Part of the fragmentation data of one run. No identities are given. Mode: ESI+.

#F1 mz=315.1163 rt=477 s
-----
(95.0862; 22)
(105.0324; 503)
(106.0370; 23)
(149.0560; 999)
(150.0591; 133)
(152.0559; 69)
(225.0313; 27)
-----

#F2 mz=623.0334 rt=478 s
-----
(331.9215; 157)
(393.9352; 290)
(413.9211; 192)
(415.9180; 135)
(455.9545; 252)
(475.9282; 267)
(475.9735; 288)
(477.9418; 444)
(477.9795; 378)
(539.9530; 999)
(540.9403; 138)
(557.9521; 318)
(557.9770; 327)
(558.0186; 338)
-----

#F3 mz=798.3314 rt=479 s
-----
(171.0684; 137)
(183.1437; 151)
(229.1293; 136)
(441.1844; 161)
(459.0851; 170)
(459.1729; 999)
(460.1611; 304)
(483.1736; 141)
(528.1581; 159)
(528.2180; 304)
(557.1835; 158)
(574.2058; 509)
(575.1755; 159)
(711.2433; 175)
-----

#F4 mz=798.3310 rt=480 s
-----
(229.1498; 159)
(230.1129; 177)
(244.1239; 114)
(397.1746; 107)
(459.1733; 999)
(460.1755; 275)
(528.1885; 212)
(556.1780; 137)
(557.1841; 178)
(574.1990; 527)
(575.1991; 263)
(711.2828; 282)
(780.3004; 174)
(781.2867; 158)
-----

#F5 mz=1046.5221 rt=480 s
-----
(120.0824; 355)
(170.0509; 479)
(183.1437; 446)
(203.1023; 462)
(229.1482; 549)
(245.1056; 999)
(295.1533; 607)
(312.1497; 355)
(473.2625; 334)
(530.2225; 491)
(616.7383; 400)
(653.3481; 371)
(827.4126; 376)
(919.4976; 343)
-----

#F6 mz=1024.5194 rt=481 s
-----
(245.1063; 640)
(295.1570; 999)
(314.1759; 263)
(342.1750; 193)
(355.1508; 212)
(373.1550; 278)
(392.2112; 778)
(511.2732; 255)
(539.2655; 802)
(540.2641; 389)
(583.3052; 394)
(584.3147; 212)
(652.3544; 593)
(653.3577; 237)
-----

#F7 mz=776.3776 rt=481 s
-----
(136.0706; 271)
(197.1165; 148)
(203.0957; 659)
(203.1184; 999)
(225.1183; 201)
(340.1622; 206)
(366.1925; 141)
(383.1737; 205)
(383.2228; 235)
(411.0810; 141)
(411.1414; 360)
(411.2104; 729)
(411.2570; 353)
(412.2068; 201)
-----

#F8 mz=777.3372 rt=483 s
-----
(136.0768; 132)
(159.0676; 95)
(203.0781; 214)
(203.1106; 999)
(225.1313; 105)
(340.1698; 121)
(366.1777; 139)
(383.2058; 299)
(411.1489; 134)
(411.2032; 993)
(411.2761; 104)
(412.2077; 192)
(546.2792; 115)
(574.2731; 188)
-----

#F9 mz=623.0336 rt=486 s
-----
(289.9438; 71)
(331.9554; 98)
(351.9591; 93)
(393.9729; 239)
(413.9781; 151)
(415.9719; 143)
(455.9885; 204)
(475.9934; 279)
(477.9911; 387)
(478.9902; 60)
(540.0073; 999)
(541.0123; 115)
(558.0182; 338)
(623.0350; 948)
-----

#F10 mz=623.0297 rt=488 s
-----
(291.9391; 57)
(331.9503; 116)
(351.9601; 124)
(393.9688; 206)
(413.9767; 141)
(415.9711; 153)
(455.9883; 210)
(457.9832; 73)
(475.9929; 207)
(477.9883; 412)
(540.0056; 990)
(541.0034; 125)
(558.0141; 323)
(623.0313; 999)
-----

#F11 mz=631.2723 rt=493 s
-----
(147.0741; 79)
(183.0909; 168)
(184.0763; 317)
(188.0680; 108)
(229.0969; 999)
(230.1000; 172)
(240.0929; 66)
(258.1095; 123)
(264.1805; 67)
(276.1207; 59)
(283.1383; 52)
(308.2079; 65)
(375.1924; 67)
(485.1924; 70)
-----

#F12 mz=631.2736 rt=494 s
-----
(147.0765; 53)
(183.0927; 143)
(184.0752; 220)
(188.0739; 77)
(211.1467; 51)
(220.1521; 137)
(223.0714; 63)
(229.0973; 999)
(229.1538; 57)
(230.0990; 105)
(241.0842; 160)
(258.1079; 144)
(283.1487; 93)
(356.1586; 82)
-----

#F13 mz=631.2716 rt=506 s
-----
(176.1257; 116)
(183.0931; 99)
(184.0730; 213)
(185.0749; 57)
(220.1545; 87)
(229.0973; 999)
(229.1562; 59)
(230.1015; 167)
(241.0827; 127)
(245.1092; 57)
(264.1806; 67)
(276.1177; 79)
(328.1639; 58)
(356.1601; 68)
-----

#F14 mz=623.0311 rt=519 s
-----
(289.9424; 70)
(331.9538; 110)
(351.9581; 109)
(393.9709; 227)
(413.9755; 147)
(415.9740; 149)
(455.9881; 182)
(457.9841; 69)
(475.9907; 219)
(477.9901; 388)
(540.0059; 999)
(541.0105; 117)
(558.0181; 307)
(623.0319; 922)
-----

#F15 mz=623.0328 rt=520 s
-----
(191.1075; 88)
(289.9460; 48)
(331.9554; 106)
(351.9635; 91)
(393.9702; 181)
(413.9774; 140)
(415.9739; 120)
(455.9880; 167)
(475.9945; 235)
(477.9909; 400)
(540.0073; 999)
(541.0084; 117)
(558.0189; 277)
(623.0327; 898)
-----

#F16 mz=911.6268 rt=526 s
-----
(140.0976; 53)
(226.1176; 49)
(229.1641; 115)
(233.1330; 72)
(249.0938; 49)
(292.1402; 49)
(377.2577; 52)
(439.3170; 64)
(488.2219; 66)
(495.1588; 53)
(635.2462; 49)
(909.4150; 64)
(909.6272; 94)
(911.6349; 999)
-----

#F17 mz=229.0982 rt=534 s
-----
(115.0554; 59)
(124.0853; 81)
(142.0646; 108)
(148.0893; 158)
(155.0598; 69)
(157.0725; 54)
(169.0764; 57)
(170.0882; 52)
(183.0536; 81)
(183.0901; 999)
(184.0940; 159)
(185.1037; 71)
(189.1089; 81)
(190.1133; 53)
-----

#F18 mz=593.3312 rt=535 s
-----
(111.0402; 33)
(117.0919; 32)
(134.0660; 29)
(147.0757; 28)
(152.1190; 29)
(183.1470; 36)
(192.1087; 39)
(229.1533; 36)
(235.0884; 28)
(252.1935; 29)
(310.3103; 77)
(344.1777; 30)
(533.3264; 31)
(593.3279; 999)
-----

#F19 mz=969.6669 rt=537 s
-----
(117.0899; 54)
(175.1296; 35)
(203.1378; 33)
(213.1207; 32)
(227.1522; 37)
(244.1269; 38)
(344.1905; 39)
(382.2293; 30)
(413.0533; 37)
(487.3272; 32)
(715.4481; 31)
(967.4503; 46)
(967.6348; 60)
(969.6660; 999)
-----

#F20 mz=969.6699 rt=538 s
-----
(99.0457; 28)
(117.0889; 38)
(238.1571; 27)
(242.1382; 27)
(260.0451; 24)
(334.1667; 25)
(364.2456; 31)
(376.2234; 27)
(385.1055; 23)
(393.1562; 29)
(641.1895; 24)
(673.2247; 28)
(967.6348; 52)
(969.6671; 999)
-----

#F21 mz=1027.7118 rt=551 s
-----
(117.0888; 32)
(233.1727; 38)
(249.0198; 27)
(265.1731; 29)
(267.1743; 28)
(387.2158; 30)
(455.1838; 28)
(561.2539; 37)
(583.3239; 40)
(827.4363; 60)
(828.4323; 31)
(1025.7494; 30)
(1025.7943; 36)
(1027.7111; 999)
-----

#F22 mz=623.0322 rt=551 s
-----
(289.9423; 68)
(331.9556; 101)
(351.9614; 87)
(393.9716; 213)
(413.9761; 141)
(415.9726; 148)
(455.9868; 201)
(457.9845; 65)
(475.9914; 221)
(477.9889; 388)
(540.0052; 999)
(541.0056; 141)
(558.0162; 311)
(623.0305; 968)
-----

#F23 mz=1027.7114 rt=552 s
-----
(99.0790; 32)
(175.1343; 41)
(245.1113; 68)
(247.0344; 35)
(365.2097; 40)
(387.2165; 36)
(475.1719; 36)
(583.3223; 39)
(736.4214; 35)
(781.4665; 68)
(827.4191; 48)
(828.4316; 40)
(1025.7173; 73)
(1027.7063; 999)
-----

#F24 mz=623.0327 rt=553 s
-----
(289.9426; 51)
(331.9542; 90)
(351.9616; 86)
(393.9714; 204)
(413.9774; 117)
(415.9727; 157)
(455.9880; 174)
(457.9854; 72)
(475.9929; 236)
(477.9891; 371)
(540.0042; 940)
(541.0090; 114)
(558.0173; 303)
(623.0311; 999)
-----

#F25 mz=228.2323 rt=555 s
-----
(107.0622; 60)
(115.0558; 76)
(124.0877; 37)
(125.0765; 30)
(131.0604; 41)
(142.0644; 38)
(144.0847; 27)
(146.0588; 37)
(148.0873; 112)
(171.0751; 38)
(181.0750; 32)
(183.0916; 999)
(184.0948; 177)
(228.2323; 447)
-----

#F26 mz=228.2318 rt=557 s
-----
(115.0552; 40)
(124.0834; 38)
(142.0615; 45)
(148.0907; 105)
(155.0642; 68)
(168.0674; 70)
(170.0650; 47)
(172.0881; 32)
(181.0993; 28)
(183.0915; 999)
(184.0945; 92)
(188.0944; 34)
(194.0691; 34)
(228.2313; 262)
-----

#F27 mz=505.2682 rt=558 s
-----
(123.1190; 90)
(124.1119; 225)
(125.1184; 24)
(136.0524; 999)
(137.0536; 61)
(138.0482; 223)
(162.0692; 68)
(170.0570; 37)
(218.1332; 45)
(229.1522; 42)
(294.1675; 32)
(411.2457; 25)
(461.2693; 29)
(503.3166; 27)
-----

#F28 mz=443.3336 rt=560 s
-----
(107.0809; 21)
(181.0841; 19)
(183.1494; 23)
(203.0832; 26)
(204.1125; 20)
(213.0659; 68)
(223.1718; 21)
(229.0658; 35)
(266.1305; 195)
(292.1057; 19)
(310.1174; 96)
(397.1781; 22)
(441.2368; 30)
(443.3345; 999)
-----

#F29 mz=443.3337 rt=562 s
-----
(102.0535; 23)
(109.1058; 24)
(123.1187; 23)
(185.0724; 49)
(213.0657; 27)
(214.0739; 37)
(249.1255; 32)
(266.1296; 136)
(267.1411; 38)
(292.1126; 38)
(310.1178; 126)
(441.2834; 27)
(441.3123; 22)
(443.3355; 999)
-----

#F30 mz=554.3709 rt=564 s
-----
(117.0882; 98)
(175.1365; 76)
(233.1764; 75)
(239.0994; 81)
(266.1366; 73)
(282.2791; 68)
(332.2091; 66)
(371.2403; 65)
(389.2529; 139)
(429.2791; 60)
(497.2746; 63)
(505.3272; 60)
(551.6287; 111)
(554.3719; 999)
-----

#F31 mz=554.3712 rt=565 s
-----
(117.0926; 102)
(162.0523; 48)
(173.0911; 56)
(175.1358; 153)
(233.1718; 112)
(266.1389; 121)
(313.1923; 65)
(355.0751; 55)
(389.2511; 85)
(447.2900; 72)
(505.3342; 61)
(551.6268; 85)
(552.2786; 61)
(554.3714; 999)
-----

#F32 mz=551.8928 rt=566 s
-----
(117.0918; 999)
(175.1331; 537)
(233.1770; 467)
(245.1323; 363)
(266.1457; 342)
(313.2002; 693)
(331.2099; 572)
(371.2446; 323)
(389.2491; 855)
(505.3323; 323)
(506.3367; 342)
(545.3634; 320)
(549.3426; 405)
(550.3432; 342)
-----

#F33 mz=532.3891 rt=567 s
-----
(115.0771; 166)
(117.0907; 426)
(119.0919; 237)
(149.1311; 163)
(157.1177; 226)
(173.1352; 373)
(175.1339; 424)
(222.0712; 166)
(229.1525; 260)
(233.1706; 248)
(359.2325; 200)
(368.2651; 157)
(441.3074; 176)
(532.3881; 999)
-----

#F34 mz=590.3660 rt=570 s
-----
(216.1409; 98)
(234.1473; 289)
(244.1342; 116)
(260.1302; 98)
(262.1440; 155)
(280.1588; 197)
(418.2258; 164)
(470.3274; 115)
(478.2477; 110)
(530.3439; 347)
(531.3518; 157)
(587.5545; 654)
(588.5611; 365)
(590.3674; 999)
-----

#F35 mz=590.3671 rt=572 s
-----
(216.1415; 92)
(234.1453; 177)
(262.1422; 195)
(280.1489; 188)
(281.1534; 95)
(298.1673; 97)
(310.3144; 80)
(470.3298; 87)
(474.2865; 85)
(530.3447; 435)
(531.3422; 113)
(587.5488; 544)
(588.5577; 454)
(590.3669; 999)
-----

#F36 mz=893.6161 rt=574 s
-----
(177.1160; 24)
(187.1030; 28)
(223.0983; 30)
(231.1594; 27)
(236.9483; 24)
(343.1571; 23)
(534.2563; 23)
(570.2114; 25)
(580.2953; 22)
(593.5458; 27)
(706.2614; 23)
(891.3480; 31)
(891.6210; 23)
(893.6187; 999)
-----

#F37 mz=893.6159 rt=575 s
-----
(189.1294; 25)
(214.0883; 24)
(231.1038; 27)
(305.2613; 26)
(383.1852; 25)
(383.2219; 28)
(388.2415; 25)
(391.1875; 28)
(454.1855; 26)
(559.4084; 24)
(578.4903; 24)
(662.2263; 28)
(890.3143; 25)
(893.6135; 999)
-----

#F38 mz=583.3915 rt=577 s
-----
(117.0898; 231)
(175.1364; 211)
(182.0784; 138)
(233.1777; 165)
(311.1605; 136)
(317.1870; 159)
(409.2690; 177)
(421.2532; 550)
(447.2878; 132)
(469.2937; 139)
(558.0162; 440)
(581.3273; 165)
(581.4205; 137)
(583.3942; 999)
-----

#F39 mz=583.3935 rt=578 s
-----
(117.0910; 107)
(175.1325; 155)
(233.1677; 94)
(325.2126; 75)
(389.2475; 107)
(409.2662; 83)
(421.2521; 226)
(427.2489; 101)
(447.2884; 84)
(497.3541; 71)
(521.3925; 77)
(558.0168; 114)
(581.4094; 70)
(583.3889; 999)
-----

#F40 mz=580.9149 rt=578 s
-----
(115.0743; 500)
(117.0931; 999)
(175.1330; 668)
(233.1778; 720)
(307.1992; 496)
(344.9734; 259)
(367.2157; 590)
(389.2505; 854)
(409.2671; 464)
(447.2884; 409)
(497.3483; 293)
(505.3287; 296)
(521.3951; 380)
(563.3737; 340)
-----

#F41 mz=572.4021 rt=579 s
-----
(117.0925; 541)
(175.1339; 999)
(233.1726; 395)
(255.1559; 385)
(299.2608; 167)
(313.2079; 278)
(331.2101; 176)
(389.2498; 468)
(390.2541; 218)
(429.2836; 246)
(447.2935; 417)
(448.3018; 428)
(487.3208; 182)
(505.3308; 539)
-----

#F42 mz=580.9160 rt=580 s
-----
(117.0914; 948)
(175.1338; 999)
(233.1774; 603)
(291.2153; 350)
(299.0598; 297)
(389.2517; 548)
(409.2788; 283)
(447.2890; 619)
(487.3109; 383)
(497.3566; 293)
(505.3260; 330)
(521.3955; 383)
(545.3681; 290)
(563.3702; 331)
-----

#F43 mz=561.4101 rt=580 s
-----
(117.0949; 152)
(157.1242; 91)
(173.0946; 80)
(175.1307; 142)
(225.0565; 88)
(233.1726; 99)
(281.2962; 174)
(282.2806; 360)
(309.3233; 82)
(310.3096; 391)
(518.2941; 78)
(559.1299; 999)
(559.3818; 185)
(559.5174; 240)
-----

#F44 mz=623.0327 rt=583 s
-----
(289.9438; 69)
(331.9537; 112)
(351.9598; 70)
(393.9711; 202)
(413.9773; 161)
(415.9720; 127)
(455.9866; 210)
(457.9822; 56)
(475.9940; 231)
(477.9900; 376)
(540.0066; 999)
(541.0098; 123)
(558.0167; 302)
(623.0316; 986)
-----

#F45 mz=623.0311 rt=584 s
-----
(289.9437; 55)
(331.9527; 113)
(351.9596; 72)
(393.9704; 220)
(413.9759; 131)
(415.9733; 132)
(455.9863; 182)
(457.9843; 62)
(475.9932; 191)
(477.9898; 383)
(540.0062; 999)
(541.0081; 123)
(558.0164; 320)
(623.0316; 994)
-----

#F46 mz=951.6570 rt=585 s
-----
(103.1224; 17)
(114.0948; 17)
(157.1251; 23)
(158.1283; 31)
(215.1624; 15)
(357.2024; 15)
(437.1994; 15)
(443.1333; 14)
(460.2638; 16)
(890.4248; 15)
(949.5483; 19)
(951.6605; 999)
-----

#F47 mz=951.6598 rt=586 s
-----
(132.1041; 10)
(157.1178; 14)
(197.1294; 9)
(216.1728; 9)
(246.1380; 10)
(280.0988; 9)
(299.2543; 11)
(308.2715; 9)
(336.0305; 10)
(380.1403; 10)
(485.3347; 11)
(577.5367; 9)
(949.4142; 16)
(951.6549; 999)
-----

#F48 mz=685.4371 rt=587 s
-----
(99.0458; 10)
(184.0764; 10)
(201.1396; 11)
(215.1477; 13)
(229.1332; 11)
(229.1564; 17)
(230.1107; 31)
(261.1331; 10)
(409.2437; 10)
(496.2706; 11)
(497.2747; 11)
(610.3942; 12)
(683.3926; 13)
(685.4348; 999)
-----

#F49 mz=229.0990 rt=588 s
-----
(107.0645; 73)
(115.0529; 84)
(124.0838; 44)
(144.0825; 74)
(148.0883; 224)
(168.0718; 52)
(173.0828; 92)
(181.0985; 61)
(182.0878; 50)
(183.0911; 999)
(184.0946; 185)
(189.1121; 77)
(190.1022; 55)
(229.0965; 198)
-----

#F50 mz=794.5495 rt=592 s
-----
(132.1024; 167)
(439.2042; 104)
(495.2662; 784)
(496.2694; 222)
(551.3273; 764)
(552.3317; 266)
(553.3342; 73)
(607.3901; 999)
(608.3950; 364)
(609.3979; 81)
(663.4553; 597)
(664.4584; 301)
(665.4598; 57)
(666.4892; 34)
-----

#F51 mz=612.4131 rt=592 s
-----
(117.0904; 232)
(175.1321; 279)
(233.1701; 306)
(255.1635; 82)
(273.1747; 101)
(280.1549; 81)
(308.1490; 160)
(312.1496; 94)
(313.2050; 114)
(389.2541; 144)
(505.3326; 81)
(609.3606; 126)
(610.3281; 78)
(612.4117; 999)
-----

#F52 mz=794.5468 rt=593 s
-----
(132.1021; 179)
(439.2050; 95)
(495.2641; 737)
(496.2715; 212)
(497.2723; 55)
(551.3276; 984)
(552.3316; 402)
(553.3433; 53)
(607.3923; 999)
(608.3930; 418)
(609.3964; 107)
(663.4565; 651)
(664.4612; 267)
(665.4566; 55)
-----

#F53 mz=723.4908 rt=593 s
-----
(439.2039; 87)
(440.2089; 27)
(495.2646; 405)
(496.2679; 135)
(551.3280; 480)
(552.3314; 163)
(553.3373; 35)
(607.3895; 336)
(608.3928; 143)
(609.3991; 30)
(663.4550; 186)
(664.4544; 88)
(685.4336; 999)
(686.4365; 268)
-----

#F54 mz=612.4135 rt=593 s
-----
(117.0898; 151)
(175.1335; 87)
(215.1506; 53)
(233.1772; 59)
(233.1959; 46)
(234.1483; 46)
(255.1621; 71)
(308.1448; 69)
(313.1999; 54)
(389.2555; 76)
(447.2985; 106)
(505.3262; 71)
(505.3549; 61)
(612.4144; 999)
-----

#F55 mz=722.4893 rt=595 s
-----
(439.2032; 171)
(495.2646; 804)
(496.2687; 264)
(497.2717; 42)
(551.3274; 847)
(552.3301; 325)
(553.3320; 62)
(607.3880; 702)
(608.3914; 260)
(609.3977; 44)
(663.4502; 314)
(664.4525; 154)
(685.4332; 999)
(686.4360; 50)
-----

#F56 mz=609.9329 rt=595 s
-----
(117.0902; 954)
(118.0941; 318)
(175.1305; 877)
(186.1220; 322)
(233.1730; 649)
(255.1564; 345)
(291.2134; 331)
(308.1518; 411)
(313.1975; 339)
(331.2191; 339)
(389.2500; 592)
(447.2924; 999)
(505.3286; 374)
(563.3817; 329)
-----

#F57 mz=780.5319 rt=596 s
-----
(116.0692; 61)
(118.0876; 128)
(439.1985; 104)
(495.2631; 733)
(496.2671; 234)
(551.3234; 999)
(552.3262; 390)
(553.3280; 96)
(607.3868; 931)
(608.3907; 351)
(609.3979; 76)
(663.4491; 683)
(664.4527; 247)
(665.4481; 72)
-----

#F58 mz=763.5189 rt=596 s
-----
(97.0778; 127)
(98.0751; 118)
(101.0715; 999)
(102.0937; 232)
(102.1322; 70)
(103.0988; 47)
(104.0717; 76)
(495.2654; 101)
(551.3267; 174)
(552.3277; 62)
(607.3906; 235)
(663.4535; 210)
(664.4490; 55)
(703.4534; 55)
-----

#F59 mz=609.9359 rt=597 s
-----
(117.0901; 919)
(175.1339; 825)
(186.1249; 516)
(233.1753; 866)
(280.1622; 275)
(313.2000; 466)
(331.2112; 475)
(389.2475; 883)
(429.2821; 294)
(447.2934; 999)
(497.2768; 294)
(505.3380; 695)
(563.3799; 664)
(607.3866; 299)
-----

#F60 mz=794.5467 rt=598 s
-----
(132.1024; 248)
(439.2051; 104)
(495.2667; 706)
(496.2706; 189)
(497.2672; 53)
(551.3281; 979)
(552.3323; 329)
(553.3333; 83)
(607.3901; 999)
(608.3918; 380)
(609.3963; 85)
(663.4525; 610)
(664.4550; 338)
(665.4559; 57)
-----

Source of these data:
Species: Staphylococcus aureus
Acquired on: maXis
Run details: material: culture XAD16 extract; method: C18 reversed phase, maXis Q-TOF, ESI positive; treatment: monoculture; medium: BHI with XAD16; strain: JE2; extract: methanol-water (4:1); setting: anaerobic
Project: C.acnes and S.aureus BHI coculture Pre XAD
